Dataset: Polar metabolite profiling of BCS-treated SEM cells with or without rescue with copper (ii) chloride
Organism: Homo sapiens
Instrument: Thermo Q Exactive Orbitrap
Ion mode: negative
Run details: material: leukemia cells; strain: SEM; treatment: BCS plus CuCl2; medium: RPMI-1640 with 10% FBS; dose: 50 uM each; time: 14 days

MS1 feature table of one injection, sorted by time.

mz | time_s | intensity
527.007 | 132 | 2.0e5
268.073 | 132 | 1.6e5
197.082 | 132 | 1.5e5
126.905 | 132 | 1.3e5
197.118 | 132 | 1.3e5
74.991 | 132 | 1.2e5
186.014 | 132 | 1.1e5
277.029 | 132 | 1.1e5
225.008 | 133 | 6.4e5
356.027 | 133 | 2.8e5
369.074 | 133 | 1.1e5
312.055 | 134 | 1.6e6
297.062 | 134 | 1.0e6
295.898 | 134 | 9.1e5
178.010 | 134 | 7.9e5
413.064 | 134 | 5.8e5
177.056 | 134 | 4.4e5
159.103 | 134 | 3.9e5
260.050 | 134 | 2.9e5
251.997 | 134 | 2.9e5
304.040 | 134 | 2.9e5
366.064 | 134 | 2.8e5
268.065 | 134 | 2.3e5
517.989 | 134 | 2.2e5
135.971 | 134 | 2.1e5
199.982 | 134 | 1.7e5
435.033 | 134 | 1.7e5
327.124 | 134 | 1.6e5
389.126 | 134 | 1.6e5
135.030 | 134 | 1.4e5
130.993 | 134 | 1.4e5
239.140 | 134 | 1.3e5
728.564 | 134 | 1.1e5
711.271 | 134 | 1.1e5
519.986 | 134 | 1.0e5
345.099 | 135 | 1.4e5
235.061 | 135 | 1.4e5
145.087 | 135 | 9.1e5
265.029 | 135 | 3.1e5
391.140 | 135 | 3.1e5
285.052 | 135 | 2.5e5
201.981 | 135 | 2.2e5
150.002 | 135 | 1.7e5
394.976 | 135 | 1.3e5
172.958 | 135 | 1.2e5
167.108 | 135 | 1.2e5
330.012 | 135 | 1.2e5
376.050 | 136 | 1.4e5
171.103 | 137 | 1.8e6
375.146 | 137 | 1.6e6
175.098 | 137 | 1.4e6
149.024 | 137 | 1.2e6
228.161 | 137 | 7.9e5
515.192 | 137 | 6.9e5
207.012 | 137 | 6.4e5
199.077 | 137 | 4.2e5
193.014 | 137 | 4.0e5
317.104 | 137 | 3.8e5
368.002 | 137 | 3.8e5
181.087 | 137 | 3.2e5
318.986 | 137 | 2.9e5
120.999 | 137 | 2.6e5
150.020 | 137 | 2.5e5
111.045 | 137 | 2.1e5
205.108 | 137 | 1.8e5
431.229 | 137 | 1.8e5
335.114 | 137 | 1.7e5
211.025 | 137 | 1.5e5
327.073 | 137 | 1.2e5
513.994 | 137 | 1.1e5
561.971 | 138 | 7.2e5
449.049 | 138 | 3.3e5
285.126 | 138 | 2.2e5
266.990 | 138 | 1.2e5
350.046 | 138 | 6.1e5
324.055 | 138 | 5.8e5
182.046 | 138 | 5.5e5
235.036 | 138 | 5.0e5
191.046 | 138 | 4.7e5
291.160 | 138 | 4.6e5
343.213 | 138 | 4.6e5
163.077 | 138 | 4.4e5
199.009 | 138 | 4.3e5
295.046 | 138 | 3.3e5
127.076 | 138 | 2.8e5
155.071 | 138 | 2.5e5
345.135 | 138 | 1.8e5
345.171 | 138 | 1.7e5
245.039 | 138 | 1.5e5
553.028 | 138 | 1.4e5
425.081 | 138 | 1.4e5
272.068 | 138 | 1.2e5
153.020 | 138 | 1.1e5
227.093 | 138 | 1.0e5
276.011 | 139 | 1.4e6
277.010 | 139 | 5.6e5
270.044 | 139 | 2.8e5
243.124 | 139 | 2.3e5
263.013 | 139 | 2.2e5
398.230 | 139 | 2.2e5
336.996 | 139 | 1.8e5
527.035 | 139 | 1.8e5
348.066 | 139 | 1.4e5
359.208 | 139 | 1.3e5
381.092 | 139 | 1.1e5
548.959 | 139 | 1.1e5
126.996 | 140 | 2.0e6
197.013 | 140 | 1.3e6
334.051 | 140 | 9.5e5
152.035 | 140 | 8.8e5
319.119 | 140 | 8.7e5
157.087 | 140 | 6.3e5
183.103 | 140 | 6.0e5
271.098 | 140 | 5.6e5
150.044 | 140 | 5.5e5
443.038 | 140 | 5.2e5
351.218 | 140 | 5.2e5
112.986 | 140 | 5.1e5
529.997 | 140 | 5.1e5
169.087 | 140 | 4.7e5
168.013 | 140 | 4.3e5
219.024 | 140 | 4.3e5
365.198 | 140 | 4.2e5
211.098 | 140 | 3.3e5
232.024 | 140 | 2.9e5
421.018 | 140 | 2.6e5
149.061 | 140 | 2.6e5
171.066 | 140 | 2.5e5
163.051 | 140 | 2.5e5
254.698 | 140 | 2.5e5
173.082 | 140 | 2.4e5
367.213 | 140 | 2.3e5
362.994 | 140 | 2.2e5
471.992 | 140 | 2.1e5
199.098 | 140 | 2.0e5
541.171 | 140 | 2.0e5
417.213 | 140 | 1.9e5
303.497 | 140 | 1.9e5
215.093 | 140 | 1.9e5
213.113 | 140 | 1.6e5
428.002 | 140 | 1.5e5
156.983 | 140 | 1.5e5
298.039 | 140 | 1.5e5
351.003 | 140 | 1.4e5
545.973 | 140 | 1.4e5
227.501 | 140 | 1.4e5
213.077 | 140 | 1.4e5
265.072 | 140 | 1.4e5
385.034 | 140 | 1.3e5
229.087 | 140 | 1.3e5
146.025 | 140 | 1.3e5
466.987 | 140 | 1.3e5
399.048 | 140 | 1.3e5
396.034 | 140 | 1.3e5
201.077 | 140 | 1.3e5
366.351 | 140 | 1.2e5
196.025 | 140 | 1.1e5
229.108 | 140 | 1.1e5
383.209 | 140 | 1.1e5
581.925 | 140 | 1.1e5
447.033 | 140 | 1.1e5
475.111 | 141 | 1.1e6
261.134 | 141 | 5.6e5
367.031 | 141 | 5.1e5
253.047 | 141 | 3.4e5
373.992 | 141 | 1.9e5
551.055 | 141 | 1.8e5
526.166 | 141 | 1.8e5
392.056 | 141 | 1.6e5
491.106 | 141 | 1.5e5
236.093 | 141 | 1.4e5
306.968 | 141 | 1.4e5
461.041 | 141 | 1.2e5
149.036 | 141 | 1.6e6
536.095 | 141 | 1.0e6
307.046 | 141 | 8.0e5
490.881 | 141 | 7.7e5
185.082 | 141 | 4.2e5
125.061 | 141 | 4.2e5
143.071 | 141 | 3.7e5
187.098 | 141 | 3.3e5
325.166 | 141 | 3.0e5
429.023 | 141 | 2.4e5
267.028 | 141 | 2.1e5
131.071 | 141 | 1.9e5
167.046 | 141 | 1.8e5
531.975 | 141 | 1.8e5
184.961 | 141 | 1.6e5
122.025 | 141 | 1.6e5
661.057 | 141 | 1.5e5
251.518 | 141 | 1.4e5
438.973 | 141 | 1.3e5
243.160 | 141 | 1.3e5
258.526 | 141 | 1.3e5
519.571 | 141 | 1.2e5
133.087 | 141 | 1.2e5
297.135 | 141 | 1.1e5
272.079 | 141 | 1.1e5
361.223 | 141 | 1.1e5
347.018 | 141 | 1.0e5
577.124 | 142 | 9.8e5
225.077 | 142 | 1.5e5
541.051 | 143 | 5.0e5
184.992 | 143 | 1.5e5
559.184 | 143 | 1.3e5
452.970 | 143 | 1.3e5
419.003 | 143 | 1.3e5
336.977 | 143 | 1.2e5
166.041 | 143 | 1.2e5
653.339 | 143 | 1.1e5
93.034 | 144 | 7.5e5
213.964 | 144 | 2.6e5
557.026 | 144 | 1.1e5
217.977 | 146 | 4.3e5
209.990 | 146 | 1.1e5
257.982 | 147 | 1.3e6
426.937 | 147 | 2.3e5
259.985 | 147 | 2.3e5
417.047 | 147 | 3.0e5
120.901 | 147 | 1.8e5
118.904 | 149 | 6.3e5
116.907 | 149 | 5.7e5
172.991 | 149 | 4.6e5
137.024 | 149 | 3.0e5
160.897 | 149 | 1.6e5
162.894 | 149 | 1.4e5
151.040 | 150 | 1.6e6
136.017 | 150 | 4.1e5
161.001 | 150 | 1.1e5
177.092 | 150 | 1.1e5
381.981 | 152 | 6.8e5
195.066 | 152 | 5.9e5
169.098 | 152 | 2.0e5
102.002 | 152 | 1.2e5
161.025 | 153 | 1.5e5
169.014 | 155 | 2.0e5
254.013 | 155 | 1.2e5
269.067 | 155 | 1.1e5
239.020 | 156 | 7.3e5
210.023 | 156 | 4.3e5
237.041 | 156 | 3.8e5
165.056 | 156 | 3.1e5
149.001 | 156 | 2.4e5
180.005 | 156 | 2.2e5
151.999 | 156 | 1.9e5
139.007 | 156 | 1.7e5
396.947 | 156 | 1.1e5
194.906 | 158 | 2.3e5
74.991 | 158 | 2.1e5
187.061 | 158 | 1.4e5
225.041 | 159 | 5.5e5
398.970 | 159 | 2.6e5
123.045 | 159 | 2.4e5
181.051 | 159 | 1.9e5
282.008 | 159 | 1.3e5
128.035 | 161 | 4.3e5
92.022 | 161 | 1.8e5
85.029 | 161 | 1.7e5
221.946 | 161 | 1.5e5
150.990 | 161 | 1.5e5
93.001 | 161 | 1.2e5
299.041 | 162 | 3.0e5
154.999 | 162 | 1.2e6
209.046 | 162 | 1.5e5
160.041 | 162 | 1.3e5
113.061 | 162 | 1.2e5
83.014 | 164 | 1.3e6
192.067 | 164 | 7.5e5
241.036 | 164 | 7.3e5
261.041 | 164 | 3.0e5
280.983 | 164 | 2.7e5
126.905 | 164 | 1.7e5
126.012 | 165 | 2.0e6
335.041 | 165 | 3.1e5
194.046 | 165 | 3.0e5
216.993 | 165 | 1.1e5
305.031 | 166 | 1.9e6
549.959 | 166 | 3.7e5
233.972 | 166 | 1.3e5
549.969 | 167 | 3.1e5
109.029 | 167 | 2.7e5
297.062 | 167 | 2.6e5
217.036 | 167 | 2.4e5
344.980 | 167 | 2.1e5
276.932 | 167 | 1.5e5
148.041 | 167 | 1.3e5
101.061 | 168 | 8.7e5
364.061 | 168 | 4.3e5
259.017 | 168 | 2.1e5
284.024 | 168 | 1.4e5
259.045 | 170 | 4.3e5
209.009 | 170 | 4.0e5
521.066 | 170 | 2.9e5
186.023 | 170 | 1.9e5
389.986 | 170 | 1.7e5
136.040 | 170 | 1.4e5
550.953 | 170 | 1.4e5
165.031 | 170 | 1.3e5
490.881 | 171 | 1.2e6
492.876 | 171 | 2.8e5
413.942 | 171 | 2.6e5
551.947 | 171 | 1.1e5
209.057 | 171 | 4.5e5
537.099 | 171 | 1.8e5
339.036 | 171 | 1.4e5
380.977 | 171 | 1.2e5
191.046 | 171 | 1.1e5
374.046 | 171 | 1.1e5
183.030 | 171 | 1.1e5
577.124 | 173 | 7.2e5
549.950 | 173 | 4.7e5
258.921 | 173 | 3.5e5
137.036 | 173 | 2.6e5
109.041 | 173 | 2.3e5
150.002 | 173 | 2.0e5
429.023 | 173 | 1.9e5
263.056 | 173 | 1.8e5
261.032 | 173 | 1.6e5
306.968 | 173 | 1.2e5
407.002 | 174 | 1.1e6
211.025 | 174 | 2.2e6
190.054 | 174 | 9.0e5
132.012 | 174 | 5.3e5
149.024 | 174 | 5.0e5
102.002 | 174 | 4.8e5
178.051 | 174 | 3.4e5
167.035 | 174 | 3.3e5
197.009 | 174 | 2.7e5
192.013 | 174 | 2.4e5
442.932 | 174 | 2.3e5
181.062 | 174 | 1.9e5
243.992 | 174 | 1.6e5
105.019 | 174 | 1.3e5
247.046 | 174 | 1.3e5
271.046 | 174 | 1.2e5
185.009 | 174 | 1.1e5
435.014 | 175 | 2.0e5
211.073 | 176 | 5.4e5
195.041 | 176 | 3.4e5
255.051 | 176 | 2.8e5
116.928 | 176 | 2.7e5
123.056 | 176 | 2.5e5
153.067 | 176 | 2.3e5
149.997 | 176 | 2.2e5
199.983 | 176 | 2.2e5
143.035 | 176 | 1.8e5
352.991 | 176 | 1.8e5
339.029 | 176 | 1.6e5
257.067 | 176 | 1.4e5
96.970 | 176 | 1.2e5
155.035 | 176 | 1.1e5
197.046 | 176 | 1.1e5
366.971 | 177 | 3.9e5
165.019 | 177 | 1.1e6
353.049 | 177 | 1.0e6
87.009 | 177 | 3.4e5
100.040 | 177 | 3.1e5
182.046 | 177 | 2.4e5
169.026 | 177 | 2.1e5
371.017 | 177 | 2.0e5
141.019 | 177 | 2.0e5
113.024 | 177 | 2.0e5
409.151 | 177 | 1.4e5
116.035 | 177 | 1.1e5
415.007 | 178 | 4.4e5
222.982 | 179 | 1.0e6
120.999 | 179 | 4.8e5
198.954 | 179 | 2.8e5
204.034 | 179 | 1.7e5
113.036 | 179 | 1.5e5
133.087 | 179 | 1.5e5
147.030 | 179 | 1.3e5
99.045 | 179 | 1.2e5
147.020 | 180 | 2.6e5
98.025 | 180 | 1.8e5
186.114 | 180 | 1.2e5
189.041 | 180 | 1.1e5
197.020 | 182 | 4.4e5
233.046 | 182 | 1.5e5
198.041 | 182 | 1.2e5
173.046 | 182 | 1.1e5
183.012 | 183 | 2.4e5
161.989 | 183 | 1.6e5
161.046 | 183 | 1.3e5
176.039 | 183 | 1.2e5
166.054 | 185 | 1.6e6
172.958 | 185 | 3.3e5
111.004 | 185 | 2.0e5
428.012 | 185 | 1.6e5
88.004 | 185 | 1.3e5
110.977 | 185 | 1.3e5
259.045 | 186 | 3.8e5
180.989 | 186 | 2.8e5
313.057 | 186 | 2.5e5
491.884 | 186 | 2.4e5
154.947 | 186 | 1.6e5
522.854 | 186 | 1.2e5
397.947 | 187 | 7.6e5
355.068 | 187 | 1.1e5
309.062 | 188 | 3.2e5
